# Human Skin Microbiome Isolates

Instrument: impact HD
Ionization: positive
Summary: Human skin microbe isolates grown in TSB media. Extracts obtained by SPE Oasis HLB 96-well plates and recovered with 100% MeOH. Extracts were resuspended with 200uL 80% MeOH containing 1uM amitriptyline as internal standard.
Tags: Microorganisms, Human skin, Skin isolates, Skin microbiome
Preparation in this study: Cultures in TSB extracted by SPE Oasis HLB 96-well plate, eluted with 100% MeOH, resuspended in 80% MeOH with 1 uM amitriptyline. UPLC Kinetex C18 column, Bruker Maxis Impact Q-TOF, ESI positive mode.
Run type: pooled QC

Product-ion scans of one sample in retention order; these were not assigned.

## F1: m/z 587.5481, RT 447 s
184.8697 3
262.9279 3
311.2735 2
437.1919 7
558.0081 11
585.4805 3
586.0396 6
587.5464 100

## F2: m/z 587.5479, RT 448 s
184.8665 2
190.8823 2
237.0905 2
393.9637 3
437.1985 2
438.1982 2
455.9884 2
475.9915 5
558.0117 11
559.0132 2
586.0477 3
587.5493 100

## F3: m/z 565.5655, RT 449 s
158.9404 4
190.8796 5
233.1055 4
281.2846 15
282.2657 94
283.2689 27
284.2768 8
299.2932 26
300.2981 4
309.3137 17
310.3001 100
311.3008 29
312.3142 7
327.3289 17
563.2971 4
563.3721 7

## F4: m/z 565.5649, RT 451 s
82.9133 4
137.0326 5
190.8821 5
209.0600 4
281.2803 12
282.2662 90
283.2668 25
299.2935 21
300.2942 4
309.3184 15
310.3000 100
311.3026 26
312.2896 5
327.3262 26
328.3314 6
565.5635 5

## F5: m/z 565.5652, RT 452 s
123.0148 4
158.9412 5
237.0962 4
281.2818 23
282.2671 100
283.2730 26
284.2796 6
299.2956 19
309.3123 12
310.2989 98
311.2969 17
312.3054 9
327.3256 22
328.3328 8
562.3998 4
565.5587 5

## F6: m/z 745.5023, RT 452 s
194.9833 100
195.9851 5
551.5032 23
552.4988 15
745.5052 11

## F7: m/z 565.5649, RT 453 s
237.0943 5
281.2827 14
282.2663 98
283.2711 26
284.2776 7
299.2940 18
309.3172 19
310.2998 100
311.3048 28
312.3159 11
327.3234 13
328.3350 5
511.2072 5

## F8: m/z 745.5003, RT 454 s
184.8676 5
194.9838 100
196.9781 4
438.1946 4
475.2408 4
551.4968 23
552.5010 6
573.4834 5
601.5133 4
709.3901 5
745.5054 17

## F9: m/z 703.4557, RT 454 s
175.0136 5
266.9865 4
355.0593 5
437.1743 5
701.3972 5
701.5482 5
703.4539 100

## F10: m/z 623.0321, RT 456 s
289.9315 7
290.9144 4
311.9391 4
331.9429 11
333.9373 4
351.9520 8
353.9468 4
393.9642 24
413.9715 14
415.9654 14
455.9820 21
457.9799 6
475.9897 21
477.9855 35
540.0041 100
541.0067 8
558.0154 30
623.0315 89

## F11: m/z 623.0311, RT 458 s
269.9230 5
289.9312 8
291.9268 5
331.9452 13
333.9431 5
351.9507 9
393.9632 21
395.9601 5
413.9713 13
415.9651 13
455.9830 20
457.9765 6
475.9904 22
477.9854 36
540.0032 100
541.0057 8
558.0150 33
623.0319 99

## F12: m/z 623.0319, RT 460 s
125.9651 5
287.9334 5
289.9310 8
331.9443 13
351.9516 10
353.9454 5
393.9630 24
413.9712 17
415.9656 13
455.9822 19
457.9772 7
475.9892 23
477.9857 40
478.9832 5
540.0042 100
541.0062 10
558.0150 37
623.0317 96

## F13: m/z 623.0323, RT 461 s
269.9244 5
289.9324 8
290.9153 6
291.9283 6
331.9437 11
351.9508 9
373.9550 5
393.9640 27
413.9697 16
415.9670 14
455.9819 22
457.9767 8
475.9901 19
477.9857 40
540.0043 100
541.0076 9
558.0156 31
623.0317 93

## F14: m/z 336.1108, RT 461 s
135.0920 6
308.0784 14
336.1102 100

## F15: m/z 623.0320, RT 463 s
269.9240 5
289.9296 7
290.9139 4
329.9468 5
331.9433 13
351.9519 9
393.9648 23
413.9687 13
415.9660 13
455.9833 19
457.9771 6
475.9892 19
477.9848 35
478.9844 4
540.0030 100
541.0056 10
558.0135 31
623.0309 94

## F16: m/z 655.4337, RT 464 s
184.8663 2
206.8807 2
283.2586 5
297.2650 3
311.2812 6
417.2371 5
443.2844 5
445.2646 19
446.2719 11
460.2904 100
461.2924 29
462.3004 5
463.2956 3
478.2969 3
653.2903 4
655.4339 98

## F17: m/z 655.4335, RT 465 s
255.1217 3
283.2481 3
297.2692 2
311.2799 3
417.2400 4
444.2944 2
445.2678 29
446.2692 7
460.2908 100
461.2937 30
462.3002 4
478.2952 2
655.4344 99

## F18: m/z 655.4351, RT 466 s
184.8681 2
255.1211 4
269.2314 2
283.2500 3
311.2842 3
417.2303 2
443.2920 4
445.2681 26
446.2706 12
447.2762 2
460.2897 100
461.2924 33
462.2964 6
478.2986 3
655.4331 97

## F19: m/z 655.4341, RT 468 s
123.0147 2
269.2333 3
283.2528 4
297.2657 2
311.2847 2
417.2364 2
443.2832 3
445.2642 25
446.2695 7
460.2908 85
461.2948 30
462.2996 7
655.4344 100

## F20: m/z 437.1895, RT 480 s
71.9473 6
123.0137 5
267.0984 6
303.1084 11
435.2350 6
437.1866 100

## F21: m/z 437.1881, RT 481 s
80.9145 5
209.0585 5
303.1070 6
361.2274 5
435.1957 4
435.3046 5
437.1864 100

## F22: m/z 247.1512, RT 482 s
83.0279 5
107.0313 6
120.0524 4
124.0601 100
125.0621 6
148.0620 27
165.0924 11
189.0962 2

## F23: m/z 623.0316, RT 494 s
167.9804 6
269.9228 6
289.9324 8
331.9442 12
351.9498 8
393.9637 29
395.9535 6
413.9698 17
415.9643 14
455.9830 23
457.9794 6
475.9885 26
477.9847 51
540.0042 100
541.0072 8
558.0153 31
559.0197 6
623.0300 93

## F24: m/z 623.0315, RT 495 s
125.9640 4
245.9218 5
289.9295 7
329.9478 4
331.9445 13
351.9510 11
393.9624 24
395.9619 5
413.9735 12
415.9629 13
455.9828 18
457.9777 7
475.9898 24
477.9845 35
540.0045 100
541.0038 8
558.0148 29
623.0309 100

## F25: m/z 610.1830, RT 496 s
73.0120 14
149.0203 18
167.0353 23
221.0677 25
225.0283 10
239.0792 48
241.0767 10
266.9863 14
284.9981 43
286.9975 15
299.0505 60
300.0493 13
355.0609 100
356.0598 40
357.0595 18
415.0286 9
418.9895 8
608.6686 22

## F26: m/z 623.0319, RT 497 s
269.9242 6
287.9320 5
290.9155 5
331.9427 9
333.9389 4
351.9519 11
393.9629 21
395.9630 5
413.9710 14
415.9651 13
455.9835 20
457.9791 5
475.9909 21
477.9822 31
540.0041 100
541.0106 8
558.0172 32
623.0325 86

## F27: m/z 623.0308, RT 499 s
289.9326 9
290.9196 5
291.9262 7
331.9428 17
351.9520 9
353.9460 9
393.9644 27
413.9700 10
415.9673 15
455.9803 23
457.9802 6
475.9880 23
477.9857 25
540.0037 92
541.0043 10
558.0157 31
602.0200 5
623.0302 100

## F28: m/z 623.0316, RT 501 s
245.9197 5
287.9332 5
289.9275 6
331.9443 11
351.9501 11
353.9471 5
393.9656 20
413.9716 16
415.9651 13
455.9836 23
457.9807 7
475.9888 31
477.9850 34
478.9725 5
540.0040 100
541.0049 12
558.0150 33
623.0298 100

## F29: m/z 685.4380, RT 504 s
226.9347 1
685.4374 100

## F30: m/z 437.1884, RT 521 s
90.9447 10
175.0139 6
237.0952 7
435.2137 12
437.1857 100

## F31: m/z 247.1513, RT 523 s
107.0321 10
120.0548 2
124.0600 100
125.0629 6
148.0634 31
149.0617 2
165.0914 8

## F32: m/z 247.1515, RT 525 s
65.9977 2
83.0269 4
107.0312 9
124.0601 100
125.0642 5
148.0623 29
165.0904 11
189.0943 3

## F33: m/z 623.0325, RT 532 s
226.9351 5
292.9122 6
309.9386 4
331.9441 17
333.9424 5
351.9505 7
393.9628 26
413.9700 16
415.9637 13
455.9817 16
457.9784 7
475.9940 14
477.9853 27
540.0035 83
541.0112 14
558.0162 23
620.7203 5
623.0322 100

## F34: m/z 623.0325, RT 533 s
158.9386 6
216.9057 7
331.9453 16
333.9407 6
351.9510 10
393.9631 15
395.9592 9
413.9681 12
415.9619 13
455.9815 21
475.9885 23
477.9833 30
540.0035 100
558.0145 36
559.0155 6
619.4455 6
620.7029 8
623.0325 98

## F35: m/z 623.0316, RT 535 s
216.9059 7
311.9414 6
331.9427 14
351.9517 7
353.9409 6
373.9505 7
393.9620 18
413.9724 16
415.9670 13
455.9830 22
457.9794 9
475.9870 23
477.9840 42
540.0039 100
541.0060 7
558.0159 33
620.7072 7
623.0326 89

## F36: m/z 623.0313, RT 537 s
245.9197 6
269.9206 7
289.9294 7
290.9142 6
311.9364 6
331.9419 19
351.9531 12
393.9636 25
413.9671 16
415.9657 21
455.9828 18
475.9887 27
477.9851 48
540.0026 98
541.0020 13
558.0163 46
620.7101 9
623.0317 100

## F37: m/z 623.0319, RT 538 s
90.9447 7
226.9361 7
289.9318 6
329.9466 7
331.9448 13
351.9532 7
393.9645 20
413.9677 8
415.9695 16
455.9873 17
457.9787 9
475.9904 21
477.9829 29
540.0052 100
541.0071 9
558.0149 35
620.7072 6
623.0303 81

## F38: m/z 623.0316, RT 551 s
289.9297 7
290.9169 6
291.9232 6
331.9440 8
333.9391 7
351.9511 10
353.9494 6
393.9634 28
413.9698 16
415.9667 17
455.9829 18
457.9780 10
475.9909 21
477.9846 45
540.0044 100
541.0099 10
558.0167 35
623.0321 94

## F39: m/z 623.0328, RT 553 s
289.9316 10
291.9280 6
331.9457 14
333.9409 6
351.9519 7
373.9575 6
393.9641 28
411.9779 6
413.9731 16
415.9660 11
455.9834 17
457.9793 10
475.9886 24
477.9855 34
540.0057 99
541.0063 14
558.0150 36
623.0314 100

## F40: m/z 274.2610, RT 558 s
88.0438 14
100.0442 4
106.0563 4
191.0623 5
205.0893 4
254.2342 15
255.2401 4
256.2502 25
257.2502 5
272.2471 5
274.2611 100

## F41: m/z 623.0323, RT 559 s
125.9649 5
289.9302 7
311.9352 5
331.9441 10
351.9508 7
373.9568 5
393.9635 18
395.9590 4
413.9702 12
415.9661 13
455.9833 18
457.9785 6
475.9891 18
477.9862 34
540.0043 100
541.0071 8
558.0146 32
623.0311 94

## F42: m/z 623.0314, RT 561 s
287.9338 5
289.9311 9
290.9152 6
331.9443 12
351.9495 8
353.9458 5
373.9574 5
393.9640 23
395.9580 5
413.9711 14
415.9674 13
455.9817 19
475.9895 20
477.9832 36
540.0042 100
541.0096 10
558.0136 31
623.0311 88

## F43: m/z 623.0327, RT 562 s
269.9247 5
287.9366 5
289.9305 9
329.9467 5
331.9427 13
351.9508 8
393.9622 25
395.9607 5
413.9696 15
415.9651 16
455.9825 21
457.9777 6
475.9895 24
477.9849 38
540.0040 99
541.0048 10
558.0153 31
623.0312 100

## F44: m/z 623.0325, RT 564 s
289.9313 6
290.9150 4
329.9485 5
331.9441 12
351.9509 6
353.9468 4
373.9573 4
393.9638 21
413.9704 13
415.9666 13
455.9827 18
457.9797 7
475.9900 19
477.9858 36
540.0044 100
541.0062 9
558.0153 28
623.0313 87

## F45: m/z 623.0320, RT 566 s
269.9244 5
289.9306 8
290.9132 5
329.9514 5
331.9446 10
351.9510 8
373.9571 5
393.9636 22
413.9711 13
415.9661 15
455.9839 18
457.9776 6
475.9904 22
477.9845 36
540.0038 100
541.0065 10
558.0153 31
623.0317 94

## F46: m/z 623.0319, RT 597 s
287.9345 4
289.9308 8
290.9146 5
331.9439 11
351.9511 9
353.9470 5
393.9629 22
395.9586 5
413.9700 14
415.9666 14
455.9832 18
457.9787 7
475.9894 22
477.9846 36
540.0035 100
541.0071 10
558.0147 32
623.0316 100

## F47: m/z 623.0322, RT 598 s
269.9230 5
287.9346 5
289.9304 7
290.9144 5
331.9444 14
351.9511 9
393.9639 27
395.9588 5
413.9702 18
415.9669 14
455.9826 21
457.9775 7
475.9898 25
477.9852 39
540.0035 100
541.0082 9
558.0154 30
623.0316 91

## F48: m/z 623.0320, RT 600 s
125.9653 5
287.9364 5
289.9304 7
331.9439 13
351.9510 10
353.9478 5
373.9560 5
393.9634 23
413.9714 14
415.9676 15
455.9837 22
457.9814 6
475.9902 22
477.9860 37
540.0046 100
541.0063 12
558.0153 35
623.0319 95

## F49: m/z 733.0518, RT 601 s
115.0091 9
130.9758 9
148.9884 5
167.0008 2
377.0072 12
386.0122 3
602.0205 4
622.0296 21
623.0305 3
641.0036 2
644.0114 100
645.0153 14
646.0211 2

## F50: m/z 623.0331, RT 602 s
269.9239 5
287.9357 5
289.9308 6
331.9450 12
351.9513 8
353.9480 5
393.9637 22
395.9602 4
413.9715 13
415.9675 13
455.9825 18
457.9814 6
475.9910 24
477.9865 39
540.0050 100
541.0068 11
558.0161 36
623.0330 97
